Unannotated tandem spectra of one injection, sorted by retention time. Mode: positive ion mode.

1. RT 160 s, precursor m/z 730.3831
<peaks>
- {217.136, 24}
- {223.155, 7}
- {226.158, 11}
- {227.143, 8}
- {244.167, 100}
- {245.139, 13}
- {340.136, 14}
- {391.227, 7}
- {446.897, 7}
- {459.208, 7}
</peaks>

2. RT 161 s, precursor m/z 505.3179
<peaks>
- {70.070, 18}
- {130.070, 8}
- {136.079, 14}
- {144.111, 8}
- {178.126, 9}
- {181.103, 12}
- {229.155, 100}
- {230.154, 11}
- {249.167, 13}
- {267.749, 13}
</peaks>

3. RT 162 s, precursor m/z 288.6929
<peaks>
- {70.066, 9}
- {86.097, 7}
- {93.048, 5}
- {95.062, 6}
- {110.074, 100}
- {116.073, 22}
- {178.136, 80}
- {179.139, 8}
- {223.159, 55}
- {251.151, 24}
</peaks>

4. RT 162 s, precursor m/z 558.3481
<peaks>
- {70.067, 3}
- {166.087, 2}
- {171.150, 4}
- {195.113, 2}
- {199.144, 4}
- {263.142, 81}
- {264.145, 12}
- {360.195, 100}
- {361.197, 13}
- {362.199, 2}
</peaks>

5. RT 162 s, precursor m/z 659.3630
<peaks>
- {141.103, 10}
- {169.099, 28}
- {199.111, 16}
- {227.105, 33}
- {229.120, 10}
- {247.129, 7}
- {316.169, 10}
- {344.185, 100}
- {345.187, 12}
- {491.251, 12}
</peaks>

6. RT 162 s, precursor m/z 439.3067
<peaks>
- {86.101, 12}
- {116.073, 20}
- {157.109, 5}
- {183.151, 55}
- {211.145, 100}
- {212.152, 8}
- {229.158, 37}
- {230.163, 10}
- {326.209, 18}
- {327.211, 5}
</peaks>

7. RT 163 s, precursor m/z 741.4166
<peaks>
- {155.077, 37}
- {211.145, 23}
- {217.133, 37}
- {230.115, 100}
- {302.154, 22}
- {337.224, 93}
- {365.215, 51}
- {484.300, 22}
- {485.287, 23}
- {512.300, 25}
</peaks>

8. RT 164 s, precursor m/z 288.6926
<peaks>
- {70.066, 16}
- {86.099, 10}
- {110.074, 100}
- {116.073, 15}
- {178.135, 41}
- {179.142, 7}
- {206.134, 10}
- {223.157, 57}
- {224.161, 7}
- {251.153, 19}
</peaks>

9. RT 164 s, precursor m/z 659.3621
<peaks>
- {141.101, 16}
- {169.100, 44}
- {227.105, 36}
- {229.120, 14}
- {245.133, 15}
- {247.130, 10}
- {316.168, 11}
- {344.183, 100}
- {345.183, 11}
- {491.256, 14}
</peaks>

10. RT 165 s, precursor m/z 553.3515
<peaks>
- {200.138, 22}
- {213.126, 16}
- {228.137, 17}
- {229.156, 100}
- {230.156, 28}
- {263.146, 32}
- {326.210, 83}
- {327.214, 22}
- {360.196, 28}
- {439.201, 21}
</peaks>

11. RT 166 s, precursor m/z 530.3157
<peaks>
- {120.083, 8}
- {127.089, 14}
- {155.083, 26}
- {217.135, 7}
- {229.157, 100}
- {230.158, 10}
- {245.132, 7}
- {286.179, 11}
- {302.154, 8}
- {383.232, 22}
</peaks>

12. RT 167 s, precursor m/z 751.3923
<peaks>
- {181.099, 38}
- {197.130, 40}
- {233.128, 29}
- {261.128, 80}
- {263.142, 100}
- {264.142, 30}
- {326.175, 61}
- {360.194, 40}
- {461.245, 27}
- {489.236, 86}
</peaks>

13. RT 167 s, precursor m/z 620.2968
<peaks>
- {116.075, 35}
- {185.086, 20}
- {211.143, 22}
- {217.136, 100}
- {218.141, 34}
- {244.129, 29}
- {245.130, 60}
- {261.092, 37}
- {263.137, 24}
- {360.192, 50}
</peaks>

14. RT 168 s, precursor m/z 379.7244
<peaks>
- {70.066, 32}
- {84.044, 22}
- {143.119, 38}
- {169.106, 32}
- {183.114, 26}
- {199.109, 32}
- {217.137, 100}
- {227.108, 31}
- {245.129, 45}
- {268.166, 24}
</peaks>

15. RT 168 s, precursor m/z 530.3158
<peaks>
- {127.089, 11}
- {155.083, 22}
- {217.130, 6}
- {229.157, 100}
- {230.162, 11}
- {245.132, 7}
- {284.145, 8}
- {286.179, 8}
- {302.158, 7}
- {383.230, 10}
</peaks>

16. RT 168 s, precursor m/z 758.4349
<peaks>
- {199.109, 9}
- {217.135, 15}
- {227.104, 21}
- {229.122, 8}
- {245.129, 11}
- {268.167, 10}
- {344.186, 100}
- {345.186, 12}
- {588.307, 18}
- {589.308, 5}
</peaks>

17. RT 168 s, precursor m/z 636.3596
<peaks>
- {120.084, 13}
- {136.076, 7}
- {233.133, 100}
- {234.134, 19}
- {261.130, 90}
- {262.134, 10}
- {279.139, 19}
- {358.215, 11}
- {376.189, 26}
- {377.187, 7}
</peaks>

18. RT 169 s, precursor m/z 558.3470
<peaks>
- {167.115, 7}
- {171.152, 6}
- {195.119, 4}
- {199.147, 4}
- {263.142, 75}
- {264.145, 11}
- {360.193, 100}
- {361.193, 21}
- {362.206, 4}
- {499.713, 3}
</peaks>

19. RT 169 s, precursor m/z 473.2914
<peaks>
- {70.062, 7}
- {120.085, 16}
- {148.079, 6}
- {217.138, 36}
- {229.158, 100}
- {245.137, 9}
- {263.138, 7}
- {278.079, 7}
- {326.159, 6}
- {376.215, 12}
</peaks>

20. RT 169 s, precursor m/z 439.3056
<peaks>
- {98.062, 11}
- {140.144, 11}
- {167.041, 10}
- {183.150, 35}
- {229.157, 100}
- {230.158, 10}
- {245.124, 9}
- {293.171, 9}
- {326.213, 43}
- {367.060, 10}
</peaks>

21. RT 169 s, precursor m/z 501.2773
<peaks>
- {155.083, 25}
- {183.149, 28}
- {184.080, 13}
- {213.089, 26}
- {217.136, 17}
- {230.117, 100}
- {233.130, 29}
- {252.138, 25}
- {301.190, 18}
- {337.226, 35}
</peaks>

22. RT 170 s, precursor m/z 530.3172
<peaks>
- {70.067, 2}
- {120.083, 4}
- {127.090, 14}
- {155.084, 23}
- {217.136, 3}
- {229.158, 100}
- {230.161, 10}
- {274.157, 4}
- {284.142, 6}
- {302.152, 5}
</peaks>

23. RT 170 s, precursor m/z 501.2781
<peaks>
- {136.075, 14}
- {155.087, 37}
- {183.150, 25}
- {213.091, 24}
- {229.101, 24}
- {230.115, 100}
- {233.127, 16}
- {252.136, 21}
- {301.194, 15}
- {337.225, 37}
</peaks>

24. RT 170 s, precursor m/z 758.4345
<peaks>
- {199.110, 7}
- {217.137, 11}
- {227.104, 18}
- {229.121, 10}
- {245.128, 12}
- {268.167, 5}
- {344.184, 100}
- {345.189, 9}
- {387.240, 5}
- {588.302, 16}
</peaks>

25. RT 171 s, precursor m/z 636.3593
<peaks>
- {147.080, 9}
- {183.147, 7}
- {229.155, 16}
- {233.132, 90}
- {234.142, 13}
- {261.125, 100}
- {262.122, 15}
- {279.129, 21}
- {376.188, 29}
- {403.202, 7}
</peaks>

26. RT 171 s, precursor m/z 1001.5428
<peaks>
- {183.149, 38}
- {229.158, 22}
- {230.116, 72}
- {261.124, 29}
- {337.228, 93}
- {338.227, 22}
- {365.222, 67}
- {477.257, 22}
- {594.324, 100}
- {595.322, 22}
</peaks>

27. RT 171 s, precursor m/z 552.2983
<peaks>
- {173.092, 10}
- {183.147, 9}
- {211.150, 11}
- {229.159, 54}
- {296.137, 21}
- {337.222, 26}
- {342.148, 30}
- {383.170, 9}
- {439.195, 100}
- {440.198, 12}
</peaks>

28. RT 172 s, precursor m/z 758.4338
<peaks>
- {199.108, 12}
- {217.130, 26}
- {227.105, 28}
- {229.134, 11}
- {245.129, 16}
- {268.166, 12}
- {344.183, 100}
- {387.240, 12}
- {588.305, 34}
- {589.306, 12}
</peaks>

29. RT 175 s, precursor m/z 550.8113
<peaks>
- {136.069, 18}
- {183.149, 34}
- {211.146, 28}
- {217.133, 23}
- {229.155, 100}
- {230.124, 27}
- {244.127, 16}
- {245.128, 18}
- {338.230, 16}
- {365.218, 18}
</peaks>

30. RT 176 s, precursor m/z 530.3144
<peaks>
- {120.079, 14}
- {127.084, 22}
- {155.082, 45}
- {229.158, 100}
- {230.159, 21}
- {302.152, 11}
- {316.924, 10}
- {376.223, 9}
- {406.100, 9}
- {486.844, 10}
</peaks>

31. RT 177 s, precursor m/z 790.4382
<peaks>
- {155.082, 14}
- {217.135, 15}
- {229.159, 44}
- {261.134, 9}
- {286.174, 49}
- {302.157, 11}
- {383.231, 100}
- {384.238, 23}
- {390.188, 10}
- {530.296, 13}
</peaks>

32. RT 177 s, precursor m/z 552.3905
<peaks>
- {110.076, 11}
- {155.084, 17}
- {183.148, 30}
- {211.146, 61}
- {217.134, 15}
- {229.154, 100}
- {230.120, 23}
- {324.228, 34}
- {337.218, 14}
- {365.234, 12}
</peaks>

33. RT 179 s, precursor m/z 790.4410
<peaks>
- {155.082, 25}
- {229.158, 51}
- {233.128, 23}
- {261.124, 26}
- {262.128, 13}
- {286.180, 25}
- {383.231, 100}
- {384.230, 32}
- {408.194, 21}
- {530.294, 18}
</peaks>

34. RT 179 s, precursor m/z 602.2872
<peaks>
- {116.074, 41}
- {138.122, 12}
- {167.084, 28}
- {217.135, 100}
- {243.086, 16}
- {245.132, 77}
- {263.145, 33}
- {282.143, 12}
- {340.137, 57}
- {360.200, 20}
</peaks>

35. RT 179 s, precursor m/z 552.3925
<peaks>
- {86.099, 6}
- {116.069, 7}
- {183.152, 16}
- {211.146, 57}
- {229.155, 100}
- {230.154, 10}
- {240.163, 6}
- {324.227, 12}
- {439.288, 5}
- {467.339, 5}
</peaks>

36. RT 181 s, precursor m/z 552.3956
<peaks>
- {86.095, 5}
- {183.151, 28}
- {211.147, 45}
- {212.147, 6}
- {229.158, 100}
- {230.159, 11}
- {324.232, 8}
- {342.243, 6}
- {421.281, 4}
- {439.290, 6}
</peaks>

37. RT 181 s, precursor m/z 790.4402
<peaks>
- {155.085, 23}
- {229.158, 64}
- {230.159, 13}
- {233.130, 31}
- {245.132, 14}
- {261.128, 19}
- {286.178, 31}
- {383.232, 100}
- {384.232, 18}
- {530.303, 16}
</peaks>

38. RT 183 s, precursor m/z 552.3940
<peaks>
- {70.066, 9}
- {86.096, 10}
- {183.151, 22}
- {211.146, 51}
- {229.158, 100}
- {230.163, 7}
- {306.224, 7}
- {324.228, 12}
- {342.238, 5}
- {439.292, 5}
</peaks>

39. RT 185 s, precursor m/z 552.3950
<peaks>
- {70.067, 4}
- {126.059, 6}
- {183.149, 36}
- {184.154, 7}
- {211.146, 36}
- {212.152, 5}
- {229.157, 100}
- {230.159, 8}
- {328.662, 5}
- {421.289, 4}
</peaks>

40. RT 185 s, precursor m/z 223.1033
<peaks>
- {143.042, 6}
- {152.049, 13}
- {153.057, 5}
- {166.128, 9}
- {179.063, 100}
- {181.076, 8}
- {196.083, 7}
- {197.076, 17}
- {207.056, 29}
- {208.064, 5}
</peaks>

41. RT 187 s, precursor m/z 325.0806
<peaks>
- {94.066, 14}
- {100.025, 10}
- {144.042, 7}
- {146.027, 28}
- {160.039, 8}
- {172.044, 35}
- {174.127, 9}
- {181.055, 9}
- {190.034, 100}
- {207.032, 7}
</peaks>

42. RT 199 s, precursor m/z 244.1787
<peaks>
- {130.062, 23}
- {154.072, 19}
- {159.071, 100}
- {160.074, 24}
- {172.078, 62}
- {174.094, 17}
- {181.048, 22}
- {185.080, 21}
- {186.109, 17}
- {188.097, 18}
</peaks>

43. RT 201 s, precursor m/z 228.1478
<peaks>
- {130.064, 11}
- {158.060, 10}
- {159.068, 100}
- {160.070, 9}
- {168.080, 8}
- {172.074, 21}
- {180.068, 16}
- {184.077, 15}
- {186.086, 8}
- {198.092, 14}
</peaks>

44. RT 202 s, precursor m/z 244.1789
<peaks>
- {145.046, 17}
- {159.068, 86}
- {160.079, 15}
- {161.072, 12}
- {172.079, 100}
- {173.092, 23}
- {185.084, 12}
- {186.091, 15}
- {210.087, 11}
- {242.153, 17}
</peaks>

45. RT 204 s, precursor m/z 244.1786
<peaks>
- {130.066, 9}
- {158.061, 11}
- {159.070, 100}
- {160.062, 20}
- {161.072, 9}
- {172.075, 41}
- {174.049, 12}
- {184.079, 19}
- {185.085, 23}
- {242.154, 12}
</peaks>

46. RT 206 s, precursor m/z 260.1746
<peaks>
- {129.075, 34}
- {130.069, 54}
- {146.065, 49}
- {159.070, 64}
- {160.079, 71}
- {162.055, 47}
- {175.062, 100}
- {186.083, 32}
- {188.079, 33}
- {207.049, 36}
</peaks>

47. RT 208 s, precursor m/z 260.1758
<peaks>
- {99.961, 26}
- {147.069, 57}
- {158.069, 32}
- {159.068, 36}
- {162.056, 60}
- {173.083, 36}
- {175.067, 100}
- {186.091, 50}
- {243.162, 26}
- {258.162, 33}
</peaks>

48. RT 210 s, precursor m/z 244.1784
<peaks>
- {119.966, 6}
- {120.049, 5}
- {145.046, 7}
- {159.070, 100}
- {160.078, 10}
- {172.074, 42}
- {173.086, 10}
- {184.077, 27}
- {186.089, 6}
- {242.155, 14}
</peaks>

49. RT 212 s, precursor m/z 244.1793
<peaks>
- {98.058, 10}
- {146.061, 9}
- {159.069, 100}
- {160.075, 13}
- {172.075, 25}
- {173.081, 15}
- {184.080, 19}
- {185.086, 12}
- {241.099, 10}
- {242.159, 23}
</peaks>

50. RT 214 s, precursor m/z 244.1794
<peaks>
- {159.069, 100}
- {160.076, 28}
- {172.077, 27}
- {173.084, 19}
- {174.087, 3}
- {184.076, 18}
- {185.093, 3}
- {186.093, 11}
- {198.096, 7}
- {242.154, 16}
</peaks>

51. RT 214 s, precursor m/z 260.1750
<peaks>
- {146.063, 38}
- {147.066, 42}
- {158.061, 39}
- {159.069, 66}
- {160.071, 40}
- {162.055, 43}
- {175.065, 100}
- {176.067, 32}
- {184.079, 25}
- {258.156, 24}
</peaks>

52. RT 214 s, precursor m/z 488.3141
<peaks>
- {123.114, 48}
- {188.044, 57}
- {242.149, 57}
- {244.171, 100}
- {251.128, 50}
- {295.225, 48}
- {402.153, 50}
- {413.288, 63}
- {415.206, 54}
- {470.292, 80}
</peaks>

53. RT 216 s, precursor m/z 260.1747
<peaks>
- {147.071, 26}
- {158.062, 26}
- {159.070, 59}
- {162.060, 23}
- {172.070, 17}
- {175.062, 100}
- {176.071, 15}
- {186.091, 26}
- {188.072, 27}
- {258.161, 14}
</peaks>

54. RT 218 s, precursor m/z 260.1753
<peaks>
- {130.067, 22}
- {147.067, 19}
- {159.070, 100}
- {162.052, 16}
- {172.079, 20}
- {175.064, 100}
- {176.068, 18}
- {186.094, 25}
- {198.089, 18}
- {258.150, 25}
</peaks>

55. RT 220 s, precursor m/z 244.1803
<peaks>
- {145.054, 3}
- {158.061, 4}
- {159.070, 100}
- {160.074, 20}
- {172.076, 33}
- {173.083, 13}
- {184.077, 18}
- {185.081, 8}
- {186.086, 5}
- {242.156, 18}
</peaks>

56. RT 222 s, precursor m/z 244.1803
<peaks>
- {130.063, 5}
- {159.069, 100}
- {160.073, 18}
- {168.080, 4}
- {172.077, 40}
- {173.084, 12}
- {184.075, 16}
- {185.086, 7}
- {186.089, 5}
- {242.155, 7}
</peaks>

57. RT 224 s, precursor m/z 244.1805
<peaks>
- {130.065, 7}
- {145.056, 4}
- {159.069, 100}
- {160.076, 18}
- {172.076, 41}
- {173.082, 14}
- {184.080, 18}
- {185.085, 13}
- {186.089, 4}
- {242.154, 13}
</peaks>

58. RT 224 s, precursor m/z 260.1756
<peaks>
- {147.069, 17}
- {159.069, 100}
- {160.071, 11}
- {162.057, 26}
- {172.075, 23}
- {173.080, 11}
- {175.064, 53}
- {184.073, 11}
- {186.089, 24}
- {188.072, 17}
</peaks>

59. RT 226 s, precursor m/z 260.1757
<peaks>
- {130.067, 14}
- {146.060, 16}
- {147.069, 15}
- {159.068, 100}
- {162.057, 37}
- {172.076, 29}
- {175.064, 74}
- {176.067, 17}
- {186.091, 58}
- {188.070, 15}
</peaks>

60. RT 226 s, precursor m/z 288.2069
<peaks>
- {159.070, 21}
- {160.073, 8}
- {172.075, 11}
- {173.074, 5}
- {184.077, 7}
- {186.086, 4}
- {198.099, 6}
- {211.123, 4}
- {270.185, 100}
- {271.191, 21}
</peaks>

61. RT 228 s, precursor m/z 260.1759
<peaks>
- {147.067, 15}
- {158.062, 15}
- {159.070, 100}
- {160.075, 13}
- {162.055, 28}
- {172.075, 34}
- {175.064, 61}
- {186.093, 45}
- {188.069, 14}
- {258.182, 15}
</peaks>

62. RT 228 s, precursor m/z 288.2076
<peaks>
- {159.070, 31}
- {160.068, 8}
- {161.080, 9}
- {172.074, 8}
- {173.077, 8}
- {175.068, 5}
- {184.080, 17}
- {270.186, 100}
- {271.189, 13}
- {272.193, 7}
</peaks>

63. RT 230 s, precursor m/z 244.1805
<peaks>
- {130.064, 5}
- {158.059, 4}
- {159.069, 100}
- {160.073, 12}
- {172.075, 44}
- {173.084, 10}
- {184.079, 21}
- {185.081, 7}
- {186.089, 4}
- {242.155, 14}
</peaks>

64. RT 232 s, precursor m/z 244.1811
<peaks>
- {158.062, 4}
- {159.070, 100}
- {160.074, 18}
- {168.083, 7}
- {172.077, 57}
- {173.084, 15}
- {184.077, 59}
- {185.085, 25}
- {186.089, 7}
- {242.157, 49}
</peaks>

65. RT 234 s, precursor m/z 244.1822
<peaks>
- {130.066, 3}
- {145.054, 2}
- {146.063, 2}
- {158.063, 3}
- {159.070, 100}
- {160.075, 11}
- {172.077, 35}
- {173.083, 7}
- {184.077, 3}
- {186.091, 3}
</peaks>

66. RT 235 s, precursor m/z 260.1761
<peaks>
- {146.060, 17}
- {147.069, 10}
- {159.068, 63}
- {162.057, 16}
- {172.077, 15}
- {175.064, 100}
- {176.067, 15}
- {186.091, 37}
- {188.073, 19}
- {258.184, 14}
</peaks>

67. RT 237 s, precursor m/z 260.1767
<peaks>
- {146.063, 12}
- {147.068, 18}
- {159.070, 46}
- {162.057, 12}
- {172.076, 16}
- {175.065, 100}
- {176.070, 13}
- {186.095, 15}
- {188.073, 14}
- {258.189, 10}
</peaks>

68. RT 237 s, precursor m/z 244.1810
<peaks>
- {130.064, 5}
- {131.069, 5}
- {158.065, 6}
- {159.069, 100}
- {160.075, 20}
- {172.075, 36}
- {173.085, 13}
- {184.080, 6}
- {185.082, 4}
- {242.160, 4}
</peaks>

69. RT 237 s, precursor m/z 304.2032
<peaks>
- {130.063, 14}
- {158.054, 9}
- {159.065, 14}
- {175.052, 8}
- {176.074, 9}
- {178.050, 11}
- {184.078, 17}
- {198.100, 15}
- {286.185, 100}
- {287.184, 10}
</peaks>

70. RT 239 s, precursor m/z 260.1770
<peaks>
- {158.061, 18}
- {159.070, 100}
- {160.073, 14}
- {162.057, 26}
- {172.077, 39}
- {175.065, 39}
- {176.068, 10}
- {186.093, 59}
- {188.073, 11}
- {258.185, 9}
</peaks>

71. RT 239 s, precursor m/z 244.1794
<peaks>
- {130.068, 11}
- {158.045, 8}
- {159.069, 100}
- {160.073, 10}
- {161.073, 7}
- {170.061, 7}
- {172.074, 30}
- {173.076, 11}
- {213.027, 7}
- {242.153, 9}
</peaks>

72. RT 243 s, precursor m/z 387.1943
<peaks>
- {79.059, 7}
- {86.101, 6}
- {93.070, 19}
- {105.070, 100}
- {106.074, 9}
- {111.041, 5}
- {121.069, 34}
- {129.061, 10}
- {142.082, 8}
- {274.190, 5}
</peaks>

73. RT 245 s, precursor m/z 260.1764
<peaks>
- {146.063, 14}
- {147.069, 23}
- {148.071, 4}
- {159.069, 12}
- {172.080, 8}
- {175.063, 100}
- {176.068, 11}
- {186.057, 9}
- {188.072, 24}
- {258.184, 23}
</peaks>

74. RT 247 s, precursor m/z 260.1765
<peaks>
- {146.062, 12}
- {147.068, 19}
- {159.069, 10}
- {173.081, 4}
- {175.064, 100}
- {176.068, 11}
- {186.059, 4}
- {188.073, 18}
- {189.079, 9}
- {258.183, 13}
</peaks>

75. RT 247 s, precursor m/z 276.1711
<peaks>
- {91.049, 11}
- {144.042, 8}
- {146.061, 15}
- {147.069, 16}
- {159.072, 17}
- {161.056, 9}
- {175.064, 55}
- {188.075, 12}
- {203.088, 9}
- {274.178, 100}
</peaks>

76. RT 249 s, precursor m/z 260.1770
<peaks>
- {133.052, 3}
- {146.062, 15}
- {147.069, 19}
- {148.071, 2}
- {159.069, 6}
- {175.065, 100}
- {176.068, 12}
- {188.073, 17}
- {189.079, 5}
- {258.185, 11}
</peaks>

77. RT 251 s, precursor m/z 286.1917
<peaks>
- {158.059, 46}
- {159.068, 84}
- {175.068, 46}
- {176.073, 54}
- {183.068, 100}
- {184.076, 91}
- {186.057, 54}
- {198.091, 83}
- {199.100, 71}
- {240.141, 49}
</peaks>

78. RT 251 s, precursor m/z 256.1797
<peaks>
- {146.059, 14}
- {158.061, 13}
- {159.068, 100}
- {160.071, 17}
- {168.078, 12}
- {172.076, 39}
- {175.065, 28}
- {184.077, 74}
- {185.084, 38}
- {186.060, 52}
</peaks>

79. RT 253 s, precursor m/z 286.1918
<peaks>
- {158.063, 62}
- {159.069, 59}
- {172.079, 34}
- {175.062, 37}
- {184.078, 100}
- {186.062, 50}
- {198.093, 89}
- {199.096, 48}
- {200.078, 36}
- {284.205, 31}
</peaks>

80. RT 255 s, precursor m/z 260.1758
<peaks>
- {146.062, 25}
- {147.068, 20}
- {159.069, 7}
- {172.075, 6}
- {174.058, 7}
- {175.065, 100}
- {176.064, 12}
- {186.057, 22}
- {187.059, 6}
- {188.070, 29}
</peaks>

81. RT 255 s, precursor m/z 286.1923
<peaks>
- {158.061, 77}
- {159.069, 99}
- {162.061, 30}
- {172.077, 36}
- {183.072, 29}
- {184.078, 100}
- {185.082, 55}
- {188.073, 30}
- {198.094, 80}
- {284.204, 54}
</peaks>

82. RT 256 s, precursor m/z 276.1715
<peaks>
- {146.061, 11}
- {147.069, 15}
- {159.069, 26}
- {160.068, 10}
- {174.057, 10}
- {175.064, 52}
- {186.089, 18}
- {188.071, 10}
- {273.206, 19}
- {274.183, 100}
</peaks>

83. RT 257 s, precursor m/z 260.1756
<peaks>
- {146.061, 26}
- {147.069, 18}
- {175.064, 100}
- {176.066, 17}
- {186.055, 96}
- {187.060, 24}
- {188.069, 37}
- {189.075, 13}
- {200.075, 14}
- {258.153, 41}
</peaks>

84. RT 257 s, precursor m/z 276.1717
<peaks>
- {147.074, 12}
- {159.068, 12}
- {160.071, 15}
- {161.072, 14}
- {173.073, 13}
- {175.065, 45}
- {176.067, 12}
- {188.073, 13}
- {273.207, 47}
- {274.188, 100}
</peaks>

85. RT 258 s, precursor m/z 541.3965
<peaks>
- {185.092, 4}
- {239.074, 4}
- {270.189, 100}
- {271.193, 22}
- {272.204, 73}
- {273.206, 14}
- {274.197, 5}
- {286.179, 5}
- {340.883, 5}
- {395.254, 5}
</peaks>

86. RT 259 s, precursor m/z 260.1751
<peaks>
- {146.063, 24}
- {147.066, 15}
- {158.061, 16}
- {175.064, 100}
- {176.067, 27}
- {186.058, 82}
- {187.058, 24}
- {188.072, 38}
- {189.074, 32}
- {258.149, 44}
</peaks>

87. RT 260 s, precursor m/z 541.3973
<peaks>
- {185.083, 2}
- {199.984, 1}
- {268.238, 1}
- {269.179, 1}
- {270.187, 100}
- {271.192, 16}
- {272.202, 49}
- {273.207, 11}
- {327.183, 1}
- {427.188, 2}
</peaks>

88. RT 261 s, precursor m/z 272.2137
<peaks>
- {159.070, 100}
- {160.074, 11}
- {168.082, 10}
- {172.078, 58}
- {173.082, 13}
- {184.077, 80}
- {185.084, 44}
- {186.091, 19}
- {198.092, 6}
- {270.188, 90}
</peaks>

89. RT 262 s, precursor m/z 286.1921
<peaks>
- {158.063, 19}
- {159.067, 100}
- {162.056, 45}
- {172.078, 43}
- {183.069, 20}
- {184.075, 33}
- {185.080, 17}
- {186.087, 30}
- {198.093, 58}
- {284.199, 25}
</peaks>

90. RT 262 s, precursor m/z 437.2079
<peaks>
- {286.075, 96}
- {289.015, 96}
- {303.141, 81}
- {305.008, 96}
- {322.130, 70}
- {382.146, 70}
- {409.148, 89}
- {416.154, 100}
</peaks>

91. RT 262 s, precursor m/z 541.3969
<peaks>
- {81.072, 2}
- {159.064, 2}
- {184.079, 2}
- {185.083, 5}
- {270.188, 100}
- {271.192, 19}
- {272.203, 80}
- {273.205, 18}
- {274.207, 3}
- {501.136, 2}
</peaks>

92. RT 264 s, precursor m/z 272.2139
<peaks>
- {159.070, 100}
- {160.074, 13}
- {168.082, 8}
- {172.077, 53}
- {173.083, 10}
- {184.078, 71}
- {185.083, 36}
- {186.091, 15}
- {198.093, 7}
- {270.188, 80}
</peaks>

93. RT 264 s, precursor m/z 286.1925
<peaks>
- {158.061, 41}
- {159.070, 100}
- {162.057, 38}
- {172.077, 29}
- {183.070, 27}
- {184.077, 62}
- {185.082, 33}
- {186.089, 39}
- {198.092, 73}
- {212.106, 32}
</peaks>

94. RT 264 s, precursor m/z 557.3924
<peaks>
- {159.072, 8}
- {198.087, 8}
- {270.189, 100}
- {271.185, 21}
- {272.204, 89}
- {284.203, 14}
- {286.181, 79}
- {287.187, 31}
- {288.197, 35}
- {434.944, 9}
</peaks>

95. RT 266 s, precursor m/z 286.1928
<peaks>
- {158.061, 16}
- {159.069, 100}
- {162.056, 23}
- {172.077, 25}
- {173.083, 11}
- {174.057, 9}
- {175.063, 16}
- {184.077, 22}
- {186.091, 35}
- {198.094, 38}
</peaks>

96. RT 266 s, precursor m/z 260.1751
<peaks>
- {146.064, 19}
- {147.068, 18}
- {148.075, 12}
- {154.064, 13}
- {159.064, 14}
- {175.064, 100}
- {176.066, 25}
- {186.056, 33}
- {202.090, 23}
- {258.181, 34}
</peaks>

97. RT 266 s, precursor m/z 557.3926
<peaks>
- {101.952, 12}
- {178.961, 11}
- {244.137, 11}
- {270.185, 100}
- {272.203, 66}
- {273.204, 14}
- {284.201, 22}
- {286.182, 37}
- {288.200, 42}
- {289.201, 21}
</peaks>

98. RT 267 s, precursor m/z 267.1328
<peaks>
- {159.069, 21}
- {166.793, 3}
- {168.084, 7}
- {172.076, 12}
- {173.082, 4}
- {183.071, 3}
- {184.077, 100}
- {185.086, 42}
- {186.097, 5}
- {198.089, 11}
</peaks>

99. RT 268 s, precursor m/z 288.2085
<peaks>
- {158.062, 14}
- {159.070, 100}
- {162.056, 32}
- {172.078, 37}
- {175.064, 32}
- {176.073, 12}
- {184.078, 12}
- {186.092, 38}
- {198.094, 10}
- {286.182, 30}
</peaks>

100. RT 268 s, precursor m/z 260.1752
<peaks>
- {146.063, 15}
- {147.069, 19}
- {148.063, 11}
- {158.069, 10}
- {162.061, 10}
- {175.064, 100}
- {176.069, 13}
- {186.059, 13}
- {188.071, 22}
- {200.079, 9}
</peaks>

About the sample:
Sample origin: Pseudomonas aeruginosa
Acquired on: microTOF LC
Extract: ethyl acetate/methanol
Strain: PA14
Genotype: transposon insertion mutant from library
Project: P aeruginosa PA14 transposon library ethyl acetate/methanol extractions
